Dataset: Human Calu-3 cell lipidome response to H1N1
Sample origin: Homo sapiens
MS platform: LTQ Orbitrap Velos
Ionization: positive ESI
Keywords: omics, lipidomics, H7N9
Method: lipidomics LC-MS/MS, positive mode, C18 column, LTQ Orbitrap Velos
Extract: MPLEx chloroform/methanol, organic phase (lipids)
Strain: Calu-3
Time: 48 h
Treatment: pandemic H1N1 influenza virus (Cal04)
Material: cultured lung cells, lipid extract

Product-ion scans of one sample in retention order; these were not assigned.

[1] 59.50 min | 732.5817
	184.1496 / 999
	292.2860 / 44
	419.2868 / 107
	446.2454 / 32
	563.4651 / 44
	587.7300 / 216
	607.5330 / 110
	608.5904 / 38
	609.5817 / 375
	634.4886 / 127
	658.6146 / 89
	719.1871 / 114

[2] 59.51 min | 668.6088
	283.2589 / 998
	311.2899 / 999
	668.6096 / 120

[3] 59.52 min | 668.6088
	282.2558 / 34
	301.3222 / 20
	328.0610 / 40
	329.1605 / 90
	345.2990 / 43
	383.3137 / 22
	416.0766 / 42
	569.5784 / 23
	623.2919 / 20
	624.5671 / 89
	625.6270 / 78
	650.7108 / 341
	651.6116 / 31
	668.6010 / 999

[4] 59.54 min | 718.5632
	183.9956 / 999
	341.9910 / 17
	378.3748 / 22
	379.3201 / 13
	393.3384 / 15
	419.3372 / 20
	478.3201 / 15
	577.8981 / 26
	699.9152 / 20

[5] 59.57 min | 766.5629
	184.0231 / 81
	262.1352 / 59
	298.2766 / 57
	321.2170 / 67
	346.2134 / 63
	482.1337 / 86
	499.3177 / 60
	552.8075 / 63
	585.5894 / 64
	586.7717 / 248
	604.9036 / 81
	707.6075 / 999
	723.5598 / 94
	724.7098 / 64

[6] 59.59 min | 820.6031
	183.9909 / 473
	504.5416 / 19
	552.3977 / 44
	615.7756 / 15
	634.5352 / 11
	635.7167 / 39
	637.5154 / 30
	679.7596 / 127
	722.6774 / 21
	733.7030 / 10
	760.6414 / 30
	761.5977 / 999
	762.5082 / 26
	763.1537 / 12

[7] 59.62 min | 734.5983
	183.9927 / 999
	184.9946 / 28
	294.3308 / 139
	420.3571 / 26
	452.4033 / 22
	581.3895 / 24
	589.6346 / 178
	610.7987 / 46
	611.7454 / 146
	614.6397 / 19
	676.9620 / 29
	698.3478 / 28
	715.7856 / 30
	716.6512 / 25

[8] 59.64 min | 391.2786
	95.1315 / 364
	131.1088 / 184
	145.1256 / 310
	165.1378 / 176
	171.1104 / 361
	181.0187 / 123
	185.1035 / 99
	251.1377 / 129
	262.1894 / 138
	279.1888 / 244
	293.2599 / 999
	299.2696 / 298
	317.3888 / 376
	331.3448 / 237

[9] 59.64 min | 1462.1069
	184.0703 / 999
	199.9049 / 51
	605.5480 / 129
	632.3090 / 48
	646.1205 / 56
	661.0964 / 49
	778.4085 / 59
	1084.3986 / 47
	1102.1035 / 49
	1191.2158 / 49
	1262.9088 / 122
	1297.9894 / 159
	1338.0245 / 67
	1349.9116 / 60

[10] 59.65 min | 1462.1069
	378.3265 / 163
	605.6851 / 999
	640.8054 / 97
	692.6324 / 135
	716.6858 / 735
	718.6094 / 142
	720.5171 / 151
	744.6933 / 620
	746.6528 / 749
	756.7455 / 112
	772.6715 / 103
	969.1130 / 81
	982.8745 / 93
	1462.1036 / 136

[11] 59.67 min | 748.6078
	184.0428 / 999
	185.0194 / 228
	186.0081 / 64
	364.2320 / 12
	563.6431 / 24
	605.6661 / 74
	606.6500 / 203
	607.6155 / 764

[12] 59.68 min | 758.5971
	184.0269 / 999
	406.3648 / 31
	489.1811 / 21
	494.4344 / 18
	504.5044 / 43
	518.5190 / 42
	634.7610 / 15
	635.5673 / 15
	698.6871 / 29
	699.6431 / 13

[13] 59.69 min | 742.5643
	95.0842 / 107
	97.0999 / 65
	109.0996 / 72
	121.0994 / 69
	135.1147 / 72
	146.9795 / 206
	184.0703 / 999
	306.3111 / 71
	339.2842 / 706
	353.2998 / 572
	390.2708 / 86
	404.2863 / 105
	537.5157 / 124
	683.4872 / 130

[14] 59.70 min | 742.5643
	184.1845 / 180
	355.3721 / 91
	404.4109 / 47
	458.3516 / 34
	459.3085 / 34
	463.0921 / 31
	478.1952 / 61
	486.5041 / 70
	617.4479 / 56
	682.7566 / 45
	683.6510 / 999
	684.7217 / 106
	686.3542 / 165
	725.3188 / 73

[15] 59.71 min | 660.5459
	179.0664 / 130
	263.3019 / 202
	265.2917 / 636
	266.3068 / 613
	320.1518 / 134
	321.3298 / 999
	322.3477 / 672
	377.3946 / 778
	378.3856 / 116
	396.4126 / 136
	586.0158 / 175
	586.9181 / 202
	603.5554 / 149
	642.7650 / 172

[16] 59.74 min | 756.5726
	146.9795 / 271
	184.0703 / 999
	363.2838 / 231
	364.2872 / 384
	365.2895 / 226
	366.3025 / 57
	391.3133 / 50
	392.3181 / 145
	393.3195 / 87
	551.5331 / 254
	573.5250 / 91
	615.5601 / 153
	697.5045 / 800
	756.5793 / 248

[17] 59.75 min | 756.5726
	472.2028 / 55
	489.2621 / 66
	515.3452 / 53
	528.7610 / 119
	632.6117 / 66
	633.6241 / 999
	657.6298 / 106
	658.6804 / 104
	659.7659 / 189
	697.6968 / 677

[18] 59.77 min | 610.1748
	149.0426 / 229
	167.0530 / 41
	221.0809 / 347
	239.0913 / 140
	266.9950 / 60
	281.0468 / 185
	283.2589 / 80
	285.0055 / 412
	299.0571 / 221
	344.9711 / 56
	355.0648 / 999
	400.9785 / 144
	415.0302 / 82
	418.9878 / 72

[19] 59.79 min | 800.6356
	184.0052 / 818
	185.0655 / 136
	186.0915 / 56
	475.3798 / 49
	489.3266 / 165
	490.2418 / 40
	509.5118 / 37
	515.3769 / 33
	547.3823 / 47
	645.6124 / 80
	659.5671 / 146
	677.6597 / 106
	741.6525 / 50
	757.6719 / 999

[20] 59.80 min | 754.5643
	93.0687 / 45
	95.0843 / 104
	107.0841 / 44
	109.0997 / 62
	121.0994 / 51
	123.1151 / 26
	135.1149 / 41
	266.2802 / 37
	294.3112 / 84
	363.2841 / 999
	364.2558 / 71
	365.3000 / 67
	391.3150 / 470
	392.2868 / 177

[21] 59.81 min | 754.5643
	363.2328 / 747
	364.2592 / 327
	388.2953 / 96
	392.3253 / 999
	392.9287 / 200
	444.3522 / 33
	629.5002 / 128
	695.7321 / 156
	696.5022 / 76
	697.4559 / 53
	710.5245 / 69
	735.9124 / 111
	737.6476 / 349

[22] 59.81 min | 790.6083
	184.0075 / 999
	184.9783 / 297
	186.0689 / 111
	264.2092 / 14
	406.3756 / 17
	525.4756 / 14
	605.6135 / 96
	610.6779 / 69
	612.7256 / 15
	628.5939 / 20
	649.6219 / 14
	731.5482 / 15
	747.6550 / 18

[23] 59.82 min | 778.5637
	91.0530 / 71
	93.0686 / 88
	95.0842 / 78
	105.0684 / 74
	107.0839 / 64
	119.0838 / 75
	121.0994 / 53
	131.0835 / 45
	133.0991 / 48
	145.0988 / 46
	184.0701 / 43
	294.3112 / 207
	387.2838 / 999
	392.2865 / 229

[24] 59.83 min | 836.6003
	95.0843 / 61
	97.0998 / 42
	109.0996 / 45
	121.0994 / 39
	123.1153 / 23
	124.9979 / 23
	135.1147 / 33
	146.9796 / 999
	184.0704 / 414
	265.2488 / 27
	293.2797 / 35
	467.2461 / 44
	631.5561 / 211
	653.5364 / 169

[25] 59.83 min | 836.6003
	183.9945 / 15
	511.2140 / 10
	512.2953 / 43
	526.1781 / 17
	540.3388 / 28
	548.2778 / 11
	653.6115 / 190
	777.5822 / 999
	778.7545 / 40
	818.6204 / 10

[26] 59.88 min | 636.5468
	248.1562 / 167
	278.2210 / 162
	281.2837 / 193
	283.2847 / 830
	309.3452 / 382
	403.2506 / 429
	539.6619 / 194
	559.7622 / 234
	579.6686 / 148
	591.5994 / 166
	601.2889 / 161
	617.4803 / 221
	618.5875 / 999
	619.6116 / 292

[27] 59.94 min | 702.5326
	266.3244 / 12
	339.2978 / 253
	364.2677 / 999
	390.2914 / 42
	392.3591 / 53
	684.5709 / 147

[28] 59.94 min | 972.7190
	95.0843 / 66
	184.0700 / 326
	185.0724 / 61
	250.2486 / 190
	251.2521 / 142
	252.2668 / 78
	262.2490 / 999
	263.2525 / 719
	264.2660 / 365
	280.2585 / 123
	629.5941 / 76
	630.6044 / 139
	632.6154 / 111
	757.9089 / 60

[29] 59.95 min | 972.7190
	618.6649 / 70
	628.5660 / 233
	629.7043 / 674
	630.7557 / 982
	632.7896 / 83
	646.7250 / 247
	647.7414 / 505
	648.6555 / 999
	690.6978 / 77
	792.8065 / 72
	809.8298 / 335
	810.7699 / 372
	844.0537 / 73
	954.7250 / 633

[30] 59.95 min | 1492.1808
	718.6080 / 40
	719.6810 / 41
	720.6488 / 319
	734.7386 / 58
	744.7338 / 66
	745.9370 / 112
	746.6982 / 999
	747.6757 / 122
	760.7570 / 160
	772.6680 / 378
	773.6776 / 67
	786.8279 / 66
	929.7782 / 97
	1433.3545 / 69

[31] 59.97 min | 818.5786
	183.9916 / 79
	185.0611 / 13
	185.9820 / 11
	633.6254 / 190
	635.6316 / 25
	677.5634 / 156
	695.5781 / 28
	720.5397 / 13
	759.5537 / 999
	760.5918 / 16
	775.5493 / 151
	800.7009 / 23

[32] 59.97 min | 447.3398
	93.0735 / 46
	149.0210 / 999
	149.8422 / 39
	163.0112 / 35
	349.3619 / 84
	412.4944 / 38

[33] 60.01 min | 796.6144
	184.0333 / 999
	185.0301 / 10
	508.4655 / 12
	510.3574 / 20
	528.3427 / 30
	613.6175 / 52
	655.7235 / 135
	736.8464 / 43
	737.5675 / 273
	738.1932 / 13
	753.7263 / 20

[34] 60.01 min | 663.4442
	439.1967 / 137
	495.2585 / 999
	551.3197 / 711
	607.3812 / 184
	663.4426 / 15

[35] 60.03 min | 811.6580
	184.1266 / 284
	486.3798 / 20
	532.4448 / 20
	605.4728 / 105
	628.6052 / 23
	629.6282 / 114
	650.6620 / 111
	752.7714 / 111
	753.6198 / 999
	756.7216 / 22
	766.7598 / 22
	777.8918 / 32
	780.8464 / 30
	794.7802 / 109

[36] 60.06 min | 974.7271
	555.1605 / 11
	623.0709 / 11
	630.6974 / 102
	631.7146 / 125
	632.6927 / 163
	648.6674 / 30
	649.6829 / 42
	650.7188 / 77
	782.6837 / 19
	794.8481 / 28
	812.6722 / 24
	851.3149 / 21
	956.8223 / 999
	957.9464 / 28

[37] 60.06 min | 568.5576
	95.0843 / 39
	97.0999 / 20
	109.0997 / 31
	123.1152 / 14
	254.2800 / 22
	266.2802 / 274
	284.2906 / 757
	302.3008 / 90
	532.5373 / 77
	550.5474 / 999

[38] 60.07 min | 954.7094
	127.0373 / 11
	252.2654 / 150
	253.2688 / 11
	264.2650 / 999
	265.2687 / 79
	266.2806 / 13
	282.2752 / 150
	283.2784 / 12
	600.5999 / 23
	612.5991 / 43
	614.6147 / 68
	615.6191 / 14
	630.6096 / 57
	631.6136 / 13

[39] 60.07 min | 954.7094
	264.2358 / 416
	264.8988 / 21
	282.2495 / 17
	366.3597 / 20
	408.4838 / 16
	600.6698 / 65
	612.6522 / 999
	613.3511 / 28
	614.6692 / 175
	630.6293 / 915
	631.2671 / 24
	792.7156 / 102

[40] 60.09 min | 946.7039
	462.3509 / 407
	606.7446 / 158
	681.4207 / 234
	766.9601 / 539
	785.1162 / 98
	787.6096 / 477
	843.5842 / 227
	860.7595 / 221
	928.4886 / 999
	929.7588 / 771

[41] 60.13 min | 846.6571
	184.0327 / 304
	464.3075 / 225
	562.4865 / 90
	580.3639 / 136
	663.8113 / 89
	679.7119 / 66
	705.7651 / 190
	723.6847 / 279
	735.7552 / 72
	786.7250 / 244
	787.6755 / 999
	802.8215 / 96
	803.7434 / 612
	828.7651 / 106

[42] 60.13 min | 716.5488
	95.0842 / 14
	121.0994 / 14
	135.1148 / 14
	184.0704 / 210
	265.2485 / 17
	280.2956 / 30
	311.2537 / 17
	325.2690 / 312
	339.2842 / 999
	353.3000 / 150
	364.2561 / 23
	378.2710 / 174
	392.2867 / 56
	575.4930 / 15

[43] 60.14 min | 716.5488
	184.0280 / 93
	280.2231 / 15
	325.3477 / 45
	339.3425 / 217
	353.3616 / 31
	364.3243 / 102
	378.2718 / 999
	379.2156 / 12
	392.2947 / 379
	406.4129 / 43
	503.2096 / 11
	575.6250 / 15
	656.5381 / 16
	698.7072 / 303

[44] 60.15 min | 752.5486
	555.7083 / 97
	605.5228 / 84
	606.4886 / 99
	627.6481 / 427
	628.6318 / 791
	653.6050 / 199
	654.7347 / 112
	693.0023 / 235
	707.6465 / 195
	708.5841 / 999
	709.6261 / 99
	715.5109 / 74
	734.6324 / 222
	752.5514 / 841

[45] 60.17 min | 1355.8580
	699.3540 / 384
	766.8339 / 331
	768.6721 / 280
	823.7211 / 589
	836.6331 / 268
	972.9122 / 257
	990.7310 / 440
	1030.4655 / 295
	1134.7014 / 481
	1295.3420 / 219
	1296.0944 / 508
	1298.3334 / 208
	1301.8925 / 246
	1337.7820 / 999

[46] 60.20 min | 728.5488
	95.0843 / 116
	97.0999 / 50
	109.0997 / 82
	121.0994 / 66
	123.1152 / 54
	135.1148 / 58
	292.2953 / 69
	294.3115 / 90
	337.2690 / 905
	339.2843 / 999
	364.2563 / 43
	365.2998 / 209
	390.2713 / 161
	392.2868 / 160

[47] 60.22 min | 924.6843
	518.4644 / 245
	608.6610 / 320
	739.5444 / 651
	741.5559 / 999
	801.5654 / 265
	806.7866 / 483
	827.1626 / 359
	837.8865 / 266
	840.4430 / 279
	853.5317 / 347
	864.5540 / 761
	865.5380 / 804
	890.9392 / 294
	907.0856 / 696

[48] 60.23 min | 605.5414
	93.0686 / 178
	95.0843 / 999
	97.0999 / 428
	107.0840 / 156
	109.0996 / 584
	111.1153 / 205
	121.0994 / 407
	123.1151 / 241
	135.1148 / 375
	149.1301 / 161
	264.2643 / 467
	265.2674 / 276
	282.2749 / 93
	605.5421 / 102

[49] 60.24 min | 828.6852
	184.0292 / 375
	278.9652 / 251
	309.2605 / 745
	486.2140 / 439
	488.4031 / 367
	575.4328 / 189
	628.3994 / 225
	666.7772 / 511
	687.0695 / 321
	740.9547 / 219
	769.5779 / 999
	785.6115 / 429
	811.0577 / 442
	812.6259 / 201

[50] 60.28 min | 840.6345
	183.9731 / 999
	184.8173 / 45
	541.4027 / 63
	658.0809 / 57
	700.7742 / 41
	717.4846 / 62
	745.6310 / 38
	753.5667 / 61
	781.6780 / 131
	795.6135 / 29
	810.5364 / 27
	812.7910 / 37
	823.0422 / 47
	824.5225 / 34

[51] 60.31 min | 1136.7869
	433.4168 / 206
	498.3959 / 204
	532.0360 / 383
	650.7049 / 416
	747.7483 / 203
	781.1067 / 188
	812.8164 / 285
	853.4290 / 230
	862.4132 / 251
	925.3071 / 291
	1053.7603 / 376
	1076.6140 / 252
	1102.0820 / 257
	1119.0306 / 999

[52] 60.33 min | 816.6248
	183.9909 / 999
	185.0741 / 265
	185.9481 / 81
	482.4972 / 14
	505.3888 / 20
	551.4330 / 28
	552.5123 / 18
	631.5287 / 48
	675.6539 / 17
	693.5599 / 17
	757.6492 / 134
	773.5991 / 24
	798.7743 / 17

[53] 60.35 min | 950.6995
	464.3268 / 73
	607.5042 / 96
	756.6781 / 153
	768.6167 / 228
	791.8033 / 70
	808.7396 / 143
	827.5344 / 999
	866.0573 / 66
	872.5442 / 88
	890.7432 / 117
	891.6282 / 157
	917.9791 / 91
	932.7686 / 515
	933.7012 / 176

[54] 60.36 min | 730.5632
	95.0843 / 96
	97.0999 / 95
	109.0997 / 81
	184.0705 / 664
	294.3116 / 91
	337.2686 / 60
	338.2724 / 94
	339.2844 / 999
	340.2879 / 117
	341.2907 / 68
	364.2560 / 62
	367.3153 / 360
	392.2865 / 162
	589.5483 / 83

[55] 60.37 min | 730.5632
	184.1872 / 171
	369.4120 / 102
	462.8986 / 148
	568.9200 / 67
	595.3790 / 95
	607.5916 / 289
	627.7695 / 227
	633.5448 / 195
	671.2855 / 194
	675.4263 / 999
	711.6567 / 51
	715.5679 / 232

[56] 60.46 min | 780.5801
	93.0685 / 52
	95.0842 / 86
	107.0841 / 46
	109.0994 / 56
	119.0836 / 44
	121.0995 / 76
	133.0996 / 38
	146.9797 / 46
	294.3112 / 150
	389.2993 / 999
	391.3149 / 98
	392.2866 / 172
	417.3301 / 100
	721.5084 / 35

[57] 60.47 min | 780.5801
	294.3652 / 56
	389.4487 / 380
	390.3293 / 55
	392.3084 / 791
	402.3350 / 74
	417.3810 / 136
	438.4305 / 57
	561.7684 / 77
	597.5942 / 116
	639.6734 / 138
	721.6779 / 999
	722.8821 / 102
	737.6790 / 106
	762.9000 / 335

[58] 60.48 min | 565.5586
	267.2645 / 10
	281.2916 / 286
	282.2752 / 999
	299.3018 / 476
	309.3223 / 289
	310.3061 / 999
	327.3324 / 471
	547.5469 / 15
	565.5576 / 41

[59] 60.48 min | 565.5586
	215.0680 / 12
	281.3415 / 920
	282.2971 / 108
	309.3532 / 999
	310.3064 / 172
	324.0445 / 10
	328.3549 / 30
	496.5125 / 24
	507.7915 / 17
	509.4469 / 43
	510.2888 / 16
	537.3299 / 22
	547.5763 / 190
	548.6106 / 56

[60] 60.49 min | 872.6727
	184.0495 / 544
	464.4374 / 738
	465.3780 / 150
	490.3467 / 447
	492.3566 / 184
	563.7581 / 131
	588.3441 / 169
	687.6211 / 420
	731.6068 / 360
	812.6085 / 320
	813.6689 / 999
	829.6442 / 281
	854.8751 / 413
	855.6594 / 314

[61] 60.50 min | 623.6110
	265.3132 / 34
	339.2888 / 54
	341.3141 / 63
	355.1971 / 38
	361.2809 / 37
	368.9904 / 76
	441.3549 / 44
	563.8076 / 31
	565.6008 / 907
	567.4763 / 237
	582.3638 / 33
	595.6940 / 58
	605.7215 / 999
	606.5848 / 46

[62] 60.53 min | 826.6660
	184.0341 / 436
	226.0035 / 99
	478.2597 / 129
	489.5251 / 127
	534.5657 / 80
	543.3861 / 80
	643.4337 / 135
	664.7675 / 146
	728.6995 / 155
	754.7502 / 78
	767.6346 / 999
	784.2223 / 152
	795.9889 / 172
	805.6173 / 68

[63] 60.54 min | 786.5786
	184.0251 / 999
	264.2830 / 37
	348.6603 / 30
	462.3804 / 40
	504.3519 / 21
	605.0175 / 35
	605.7479 / 46
	606.6412 / 115
	608.6974 / 37
	617.3657 / 28
	640.6142 / 31
	662.6465 / 34
	727.8939 / 50
	749.5294 / 88

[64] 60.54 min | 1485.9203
	390.1938 / 512
	392.3708 / 389
	512.2839 / 366
	565.6890 / 346
	709.5309 / 416
	714.6831 / 543
	740.7001 / 349
	744.6024 / 759
	758.7517 / 365
	781.6768 / 999
	782.5502 / 522
	957.8540 / 426
	1448.7545 / 395
	1468.2157 / 644

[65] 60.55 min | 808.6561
	95.0843 / 22
	109.0997 / 17
	121.0995 / 18
	146.9796 / 33
	184.0706 / 130
	247.2384 / 15
	252.2650 / 189
	264.2646 / 999
	266.2803 / 24
	282.2750 / 110
	616.5936 / 33
	628.5933 / 126
	630.6091 / 59
	646.6022 / 28

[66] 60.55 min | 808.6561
	264.2430 / 28
	382.3920 / 19
	616.7407 / 62
	628.6660 / 999
	629.3176 / 37
	630.6752 / 117
	646.6604 / 426
	647.3470 / 13
	790.6616 / 10

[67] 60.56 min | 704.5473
	95.0843 / 109
	97.0999 / 47
	109.0997 / 78
	123.1151 / 42
	184.0705 / 462
	185.0742 / 44
	239.2333 / 40
	257.2437 / 105
	266.2804 / 28
	294.3114 / 237
	313.2691 / 999
	340.2882 / 28
	341.3001 / 82
	392.2870 / 136

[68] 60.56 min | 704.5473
	184.0194 / 287
	185.0733 / 45
	313.2833 / 272
	364.2251 / 89
	365.3314 / 70
	392.3290 / 999
	521.3880 / 38
	563.7346 / 83
	603.4342 / 35
	605.4373 / 43
	606.5750 / 59
	669.1103 / 53
	686.6931 / 445
	698.0159 / 38

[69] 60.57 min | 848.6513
	104.1057 / 12
	124.9981 / 29
	184.0706 / 999
	848.6463 / 682

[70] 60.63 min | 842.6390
	184.0189 / 842
	186.0596 / 103
	395.3020 / 334
	454.2058 / 175
	464.4070 / 123
	504.2130 / 87
	531.2488 / 144
	535.5701 / 173
	559.2654 / 98
	577.3350 / 89
	636.3257 / 110
	655.9900 / 116
	719.6532 / 999
	783.5620 / 943

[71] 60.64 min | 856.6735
	184.0820 / 999
	478.8084 / 94
	498.4107 / 196
	505.5231 / 109
	571.3363 / 122
	578.8316 / 145
	715.5288 / 368
	758.9531 / 109
	769.6755 / 171
	774.7908 / 131
	796.9407 / 207
	797.7856 / 325
	798.9565 / 162
	838.8218 / 290

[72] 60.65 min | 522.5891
	147.0810 / 310
	152.1771 / 114
	157.1519 / 482
	184.0633 / 957
	217.0646 / 74
	299.2024 / 212
	492.4716 / 186
	504.3697 / 999
	505.4315 / 480
	513.0666 / 498

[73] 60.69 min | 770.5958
	184.0450 / 999
	185.0055 / 39
	446.2701 / 19
	462.4202 / 18
	463.2052 / 58
	502.4811 / 76
	504.3178 / 34
	564.6276 / 13
	577.1062 / 34
	691.5083 / 34
	710.8009 / 169
	711.6079 / 234
	712.2354 / 52
	727.5500 / 46

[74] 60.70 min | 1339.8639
	427.3958 / 143
	633.4620 / 125
	812.9712 / 91
	836.5503 / 93
	956.5610 / 97
	972.0778 / 162
	974.9053 / 158
	1069.9683 / 115
	1136.5544 / 465
	1177.9061 / 140
	1281.6731 / 129
	1303.7548 / 301
	1304.6577 / 83
	1321.9423 / 999

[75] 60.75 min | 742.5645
	146.9797 / 78
	184.0706 / 919
	259.2384 / 135
	337.2690 / 274
	339.2845 / 126
	351.2845 / 999
	365.3001 / 440
	378.2712 / 88
	379.3152 / 400
	392.2870 / 236
	537.5153 / 112
	601.5096 / 110
	683.4883 / 322
	742.5652 / 112

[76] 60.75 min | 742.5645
	184.0461 / 119
	242.1671 / 39
	384.3465 / 73
	537.5763 / 56
	553.6862 / 73
	604.8129 / 35
	682.5682 / 244
	683.5814 / 999
	684.6866 / 70
	686.5615 / 52
	713.8020 / 52
	719.4026 / 37
	724.1355 / 91
	733.3530 / 36

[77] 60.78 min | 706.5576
	184.0566 / 415
	314.3870 / 817
	321.2937 / 467
	393.3692 / 511
	395.6541 / 405
	478.4562 / 207
	575.8499 / 430
	609.5100 / 999
	663.3022 / 232
	687.6333 / 964
	688.9481 / 830
	696.4674 / 643

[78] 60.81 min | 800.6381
	183.9721 / 999
	185.0191 / 242
	185.9886 / 102
	615.7272 / 18
	659.6890 / 44
	713.5519 / 10
	741.5310 / 19
	757.5684 / 99
	782.9136 / 36

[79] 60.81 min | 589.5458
	93.0686 / 370
	95.0842 / 999
	97.0635 / 415
	97.0999 / 552
	107.0840 / 334
	109.0997 / 691
	111.1151 / 210
	121.0994 / 750
	123.1151 / 298
	135.1148 / 643
	137.1304 / 115
	149.1302 / 320
	279.2641 / 956
	307.2950 / 569

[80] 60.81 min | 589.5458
	184.0866 / 185
	240.2990 / 149
	252.2247 / 463
	265.2469 / 380
	279.3121 / 999
	305.3370 / 187
	307.3058 / 424
	333.2675 / 257
	349.1875 / 168
	368.6832 / 201
	424.0039 / 155
	503.2881 / 268
	554.6637 / 166
	571.6313 / 925

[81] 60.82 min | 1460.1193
	339.3213 / 39
	364.2334 / 238
	367.4555 / 147
	392.3260 / 102
	462.3693 / 26
	589.5410 / 169
	712.5321 / 59
	728.6896 / 20
	730.0765 / 100
	730.6833 / 999
	791.6422 / 21
	952.7712 / 263
	980.9868 / 175
	1006.9028 / 28

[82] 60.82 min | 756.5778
	95.0843 / 24
	184.0704 / 127
	292.2956 / 29
	293.2791 / 24
	339.2844 / 133
	363.2841 / 69
	364.2879 / 107
	365.2907 / 66
	367.3153 / 999
	390.2713 / 174
	392.2872 / 22
	393.2941 / 31
	615.5612 / 137
	697.5049 / 37

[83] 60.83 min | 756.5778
	184.0891 / 70
	386.4619 / 100
	390.2608 / 203
	413.1764 / 116
	489.3548 / 77
	633.7496 / 418
	693.7134 / 116
	694.9252 / 89
	696.4847 / 246
	697.5792 / 397
	712.5475 / 999
	737.8370 / 327
	738.7023 / 196
	739.6130 / 151

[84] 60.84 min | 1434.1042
	339.2394 / 97
	364.2480 / 174
	367.4528 / 67
	392.3699 / 470
	393.3144 / 48
	563.5632 / 210
	589.6186 / 185
	703.4924 / 32
	704.5869 / 667
	730.7198 / 999
	731.6619 / 57
	926.8907 / 233
	954.9164 / 266
	980.9229 / 350

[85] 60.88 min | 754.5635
	93.0686 / 126
	95.0843 / 170
	107.0841 / 111
	120.9644 / 185
	121.0994 / 158
	135.1148 / 130
	164.0060 / 256
	205.1918 / 110
	271.2382 / 151
	294.3113 / 218
	363.2841 / 999
	391.3149 / 153
	392.2868 / 323
	710.5071 / 139

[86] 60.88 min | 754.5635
	363.3318 / 264
	364.2991 / 72
	390.3278 / 18
	392.3386 / 999
	393.3190 / 34
	414.3233 / 14
	612.5765 / 14
	613.6333 / 92
	630.6837 / 14
	695.6393 / 14
	709.6979 / 28
	710.6038 / 341
	711.5791 / 148
	736.6521 / 159

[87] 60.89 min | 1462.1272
	339.3359 / 96
	365.4010 / 110
	367.4334 / 99
	392.3046 / 240
	393.3878 / 145
	589.6346 / 162
	590.6484 / 175
	591.6508 / 131
	730.7018 / 542
	731.6881 / 999
	732.6591 / 575
	954.9510 / 172
	981.9596 / 167
	982.9706 / 148

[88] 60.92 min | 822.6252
	184.0240 / 999
	508.4217 / 30
	510.5234 / 11
	554.4310 / 80
	639.6626 / 21
	681.7709 / 47
	762.6832 / 19
	763.6367 / 129

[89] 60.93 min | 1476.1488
	364.2462 / 99
	392.2905 / 138
	605.5768 / 999
	606.6787 / 990
	730.5946 / 218
	731.6262 / 178
	744.5443 / 183
	745.7235 / 130
	746.6700 / 772
	747.6610 / 859
	772.7444 / 130
	773.6174 / 119
	996.8796 / 134
	1458.9795 / 98

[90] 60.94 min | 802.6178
	183.9983 / 999
	185.0643 / 75
	411.3612 / 20
	414.2931 / 41
	509.2993 / 21
	516.5609 / 14
	603.5876 / 28
	617.6952 / 39
	619.7013 / 15
	661.7659 / 103
	679.6630 / 52
	759.5389 / 558
	760.3951 / 51
	784.7389 / 94

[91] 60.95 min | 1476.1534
	604.7177 / 103
	605.6746 / 999
	730.5746 / 420
	732.5585 / 95
	746.7155 / 730
	758.8624 / 77
	769.7111 / 71
	772.7961 / 123
	921.0427 / 73
	955.9512 / 120
	969.0676 / 71
	996.8564 / 142
	1404.1899 / 71
	1457.3966 / 150
